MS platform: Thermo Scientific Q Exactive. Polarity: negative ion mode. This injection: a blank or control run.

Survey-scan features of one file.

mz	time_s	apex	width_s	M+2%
154.087	932	2.0e4	6	-
96.939	933	1.4e5	2	-
186.965	933	5.4e4	4	-
163.025	933	3.7e4	10	-
456.846	933	3.5e4	6	-
276.937	933	3.1e4	10	-
78.981	933	3.0e4	8	-
173.009	933	2.7e4	5	-
194.937	934	1.1e5	7	-
434.864	934	9.2e4	12	-
198.918	934	8.2e4	25	-
532.840	934	7.6e4	7	-
114.934	934	7.4e4	13	-
178.884	934	3.6e4	5	-
554.822	934	3.0e4	9	-
574.797	934	2.5e4	11	-
174.937	934	2.3e4	4	-
169.098	934	2.0e4	8	-
194.900	934	1.1e5	4	-
116.983	934	5.4e4	123	-
198.893	934	5.1e4	5	-
158.925	934	5.0e4	10	-
630.818	934	3.7e4	9	-
296.820	934	3.7e4	2	-
354.838	934	3.0e4	14	-
652.799	934	2.3e4	2	-
90.028	935	1.5e5	12	-
144.066	935	1.5e5	8	-
158.082	935	1.3e5	8	-
122.025	935	1.2e5	7	-
72.993	935	1.2e5	12	-
123.036	935	1.0e5	4	-
120.988	935	1.0e5	4	-
512.822	935	8.2e4	8	-
172.098	935	7.6e4	8	-
102.020	935	5.9e4	18	-
88.997	935	5.0e4	9	-
112.999	935	4.6e4	13	-
608.835	935	4.2e4	6	-
91.029	935	3.9e4	8	-
